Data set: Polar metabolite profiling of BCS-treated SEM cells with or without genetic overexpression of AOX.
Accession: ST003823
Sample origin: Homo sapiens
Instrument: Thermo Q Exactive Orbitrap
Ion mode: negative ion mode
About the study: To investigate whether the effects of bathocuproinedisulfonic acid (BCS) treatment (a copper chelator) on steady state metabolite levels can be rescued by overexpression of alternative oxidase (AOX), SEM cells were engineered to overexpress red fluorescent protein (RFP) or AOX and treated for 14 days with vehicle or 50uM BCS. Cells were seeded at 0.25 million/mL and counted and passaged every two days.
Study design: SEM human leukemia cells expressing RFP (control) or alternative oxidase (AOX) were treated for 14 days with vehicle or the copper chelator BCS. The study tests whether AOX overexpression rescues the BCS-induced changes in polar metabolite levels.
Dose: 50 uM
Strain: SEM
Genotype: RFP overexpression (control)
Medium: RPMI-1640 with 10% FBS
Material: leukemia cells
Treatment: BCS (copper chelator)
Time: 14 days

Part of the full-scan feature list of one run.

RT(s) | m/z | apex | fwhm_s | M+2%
671 | 391.032 | 8.7e5 | 21 | -
671 | 152.989 | 6.2e5 | 8 | -
671 | 241.012 | 3.2e5 | 9 | -
671 | 390.036 | 2.3e5 | 21 | -
671 | 372.003 | 2.0e5 | 9 | -
671 | 353.009 | 1.8e5 | 11 | -
671 | 424.041 | 1.1e5 | 18 | -
671 | 157.025 | 1.0e5 | 11 | -
671 | 132.025 | 9.1e4 | 8 | -
671 | 197.974 | 8.7e4 | 9 | -
671 | 116.080 | 7.9e4 | 66 | -
671 | 96.009 | 7.5e4 | 66 | -
671 | 588.012 | 6.1e4 | 3 | -
672 | 362.051 | 2.1e5 | 10 | -
672 | 427.024 | 1.0e5 | 22 | -
672 | 351.080 | 8.0e4 | 6 | -
672 | 319.044 | 3.3e5 | 17 | -
672 | 158.009 | 3.2e5 | 11 | -
672 | 88.040 | 2.8e5 | 12 | -
672 | 197.978 | 2.5e5 | 43 | -
672 | 704.004 | 2.3e5 | 11 | -
672 | 114.020 | 2.2e5 | 14 | -
672 | 135.035 | 2.2e5 | 17 | -
672 | 177.040 | 1.9e5 | 11 | -
672 | 197.018 | 1.4e5 | 12 | -
672 | 134.989 | 1.1e5 | 12 | -
672 | 113.036 | 6.8e4 | 52 | -
672 | 254.991 | 6.5e4 | 11 | -
674 | 373.062 | 3.7e5 | 8 | -
674 | 333.055 | 1.0e5 | 8 | -
674 | 176.039 | 7.8e5 | 11 | -
674 | 405.041 | 2.9e5 | 9 | -
674 | 154.012 | 1.4e5 | 11 | -
674 | 422.038 | 9.7e4 | 12 | -
674 | 346.057 | 7.1e4 | 29 | -
674 | 211.134 | 6.8e4 | 70 | -
674 | 142.051 | 6.7e4 | 23 | -
674 | 125.061 | 5.9e4 | 15 | -
675 | 135.025 | 1.8e5 | 12 | -
675 | 392.036 | 1.4e5 | 17 | -
675 | 424.054 | 9.0e4 | 17 | -
675 | 135.945 | 8.9e4 | 124 | -
675 | 135.045 | 8.2e4 | 76 | -
675 | 367.063 | 6.0e4 | 11 | -
675 | 259.022 | 6.0e4 | 14 | -
677 | 404.028 | 8.5e4 | 9 | -
677 | 129.019 | 1.1e6 | 6 | -
677 | 115.076 | 7.5e5 | 8 | -
677 | 88.988 | 3.7e5 | 11 | -
677 | 170.028 | 7.5e4 | 21 | -
677 | 103.040 | 6.9e4 | 57 | -
679 | 112.988 | 5.0e5 | 9 | -
679 | 108.004 | 1.9e5 | 109 | -
679 | 239.004 | 8.1e4 | 33 | -
679 | 173.118 | 7.1e4 | 40 | -
679 | 117.056 | 6.4e4 | 67 | -
679 | 408.059 | 5.9e4 | 37 | -
680 | 388.966 | 9.3e4 | 26 | -
680 | 578.960 | 7.6e4 | 19 | -
682 | 123.999 | 1.0e6 | 20 | -
682 | 303.083 | 7.1e5 | 9 | -
682 | 285.073 | 2.4e5 | 9 | -
682 | 178.992 | 6.7e4 | 54 | -
682 | 172.142 | 6.5e4 | 64 | -
683 | 468.066 | 6.7e4 | 12 | -
683 | 118.998 | 8.9e5 | 11 | -
683 | 335.006 | 1.4e5 | 11 | -
683 | 304.087 | 1.0e5 | 6 | -
683 | 154.975 | 7.8e4 | 12 | -
683 | 145.087 | 6.4e4 | 72 | -
683 | 257.030 | 6.2e4 | 11 | -
683 | 235.046 | 5.9e4 | 12 | -
684 | 245.030 | 7.0e4 | 14 | -
685 | 112.988 | 3.7e5 | 9 | -
685 | 184.986 | 7.9e4 | 14 | -
685 | 167.038 | 7.2e4 | 15 | -
685 | 365.036 | 6.2e4 | 15 | -
686 | 87.009 | 3.8e5 | 17 | -
686 | 149.009 | 2.4e5 | 11 | -
686 | 426.069 | 1.8e5 | 18 | -
688 | 367.052 | 2.4e5 | 21 | -
688 | 402.011 | 1.4e5 | 13 | -
689 | 335.043 | 1.7e5 | 13 | -
689 | 129.019 | 9.9e5 | 9 | -
689 | 166.054 | 2.0e5 | 81 | -
689 | 385.063 | 9.9e4 | 18 | -
691 | 197.912 | 1.4e5 | 15 | -
691 | 168.981 | 1.0e5 | 11 | -
691 | 198.063 | 1.0e5 | 6 | -
691 | 154.996 | 6.2e4 | 8 | -
692 | 137.036 | 7.2e4 | 6 | -
692 | 134.047 | 7.1e4 | 38 | -
692 | 154.003 | 6.6e4 | 32 | -
692 | 351.057 | 5.9e4 | 6 | -
694 | 108.004 | 2.4e5 | 22 | -
694 | 198.986 | 2.2e5 | 99 | -
694 | 643.119 | 1.4e5 | 12 | -
694 | 197.974 | 1.1e5 | 20 | -
694 | 277.056 | 9.5e4 | 15 | -
694 | 259.022 | 5.9e4 | 8 | -
695 | 128.035 | 3.6e5 | 387 | -
695 | 197.977 | 3.1e5 | 29 | -
695 | 744.087 | 1.1e5 | 11 | -
695 | 219.968 | 1.1e5 | 20 | -
695 | 175.017 | 8.6e4 | 12 | -
695 | 126.020 | 6.5e4 | 22 | -
695 | 279.036 | 5.9e4 | 12 | -
697 | 143.108 | 9.7e5 | 17 | -
697 | 115.076 | 8.0e5 | 9 | -
697 | 390.981 | 7.6e5 | 10 | -
697 | 267.036 | 2.8e5 | 14 | -
697 | 138.986 | 1.1e5 | 32 | -
697 | 198.063 | 9.0e4 | 6 | -
697 | 133.087 | 7.3e4 | 109 | -
697 | 200.002 | 5.8e4 | 11 | -
698 | 313.004 | 1.1e6 | 17 | -
698 | 312.008 | 3.1e5 | 15 | -
698 | 393.048 | 2.3e5 | 10 | -
698 | 177.029 | 1.8e5 | 63 | -
698 | 362.084 | 6.9e4 | 11 | -
700 | 129.019 | 9.1e5 | 14 | -
700 | 166.044 | 3.6e5 | 14 | -
700 | 389.985 | 1.8e5 | 9 | -
700 | 409.099 | 1.3e5 | 13 | -
700 | 468.958 | 1.1e5 | 7 | -
700 | 314.006 | 7.1e4 | 14 | -
701 | 427.054 | 2.0e5 | 8 | -
702 | 87.009 | 4.0e5 | 22 | -
702 | 210.034 | 2.0e5 | 15 | -
702 | 100.988 | 1.7e5 | 14 | -
702 | 441.050 | 1.4e5 | 9 | -
703 | 115.076 | 7.8e5 | 14 | -
703 | 121.029 | 7.6e5 | 38 | -
703 | 321.008 | 3.1e5 | 9 | -
703 | 277.018 | 1.1e5 | 11 | -
703 | 432.985 | 8.9e4 | 11 | -
705 | 220.940 | 1.3e6 | 9 | -
705 | 307.011 | 6.3e5 | 8 | -
705 | 273.006 | 2.8e5 | 10 | -
705 | 306.015 | 1.4e5 | 9 | -
705 | 90.992 | 1.2e5 | 12 | -
705 | 345.058 | 1.1e5 | 12 | -
705 | 132.995 | 1.0e5 | 11 | -
705 | 128.968 | 9.2e4 | 15 | -
705 | 235.027 | 6.9e4 | 6 | -
705 | 221.939 | 5.9e4 | 9 | -
706 | 298.917 | 3.6e5 | 6 | 8
706 | 200.965 | 4.4e5 | 12 | -
706 | 110.970 | 3.6e5 | 12 | -
706 | 290.947 | 2.9e5 | 8 | -
706 | 148.955 | 2.8e5 | 11 | -
706 | 197.911 | 1.0e5 | 8 | -
706 | 175.033 | 1.0e5 | 26 | -
706 | 204.980 | 9.5e4 | 8 | -
706 | 202.941 | 7.6e4 | 12 | -
706 | 144.945 | 7.4e4 | 11 | -
706 | 617.956 | 6.8e4 | 12 | -
706 | 200.953 | 6.8e4 | 11 | -
706 | 259.007 | 6.2e4 | 10 | -
707 | 402.926 | 6.3e4 | 8 | -
708 | 210.972 | 1.0e6 | 14 | -
708 | 287.953 | 3.7e5 | 12 | -
708 | 270.939 | 3.5e5 | 12 | -
708 | 366.927 | 2.4e5 | 13 | 11
708 | 209.976 | 2.3e5 | 12 | -
708 | 312.943 | 1.2e5 | 10 | 29
708 | 348.917 | 1.0e5 | 13 | -
708 | 306.926 | 9.2e4 | 8 | -
708 | 269.942 | 8.2e4 | 13 | -
708 | 614.151 | 8.1e4 | 11 | -
708 | 201.040 | 6.8e4 | 14 | -
708 | 589.079 | 5.9e4 | 9 | -
709 | 611.148 | 2.2e5 | 13 | 11
709 | 289.949 | 1.5e5 | 13 | -
709 | 278.998 | 6.7e4 | 24 | -
709 | 123.999 | 1.0e6 | 14 | -
709 | 198.954 | 8.3e4 | 25 | -
709 | 365.931 | 7.7e4 | 11 | -
709 | 272.009 | 7.5e4 | 9 | -
710 | 246.062 | 8.3e4 | 8 | -
711 | 129.019 | 8.9e5 | 8 | -
711 | 106.996 | 6.5e5 | 99 | -
711 | 588.076 | 2.5e5 | 11 | -
711 | 204.999 | 1.8e5 | 17 | -
711 | 215.056 | 6.5e4 | 14 | -
711 | 278.016 | 6.4e4 | 5 | -
711 | 266.023 | 6.2e4 | 15 | -
711 | 167.037 | 6.2e4 | 8 | -
712 | 265.020 | 5.5e5 | 23 | -
712 | 112.988 | 3.7e5 | 6 | -
712 | 617.155 | 1.9e5 | 10 | -
712 | 116.983 | 9.4e4 | 32 | -
712 | 99.045 | 8.3e4 | 106 | -
714 | 151.994 | 2.8e5 | 64 | -
714 | 197.915 | 1.4e5 | 8 | -
714 | 281.015 | 1.3e5 | 24 | -
714 | 452.082 | 1.1e5 | 10 | -
714 | 175.018 | 8.3e4 | 6 | -
714 | 208.938 | 7.2e4 | 11 | -
715 | 409.043 | 3.8e5 | 15 | -
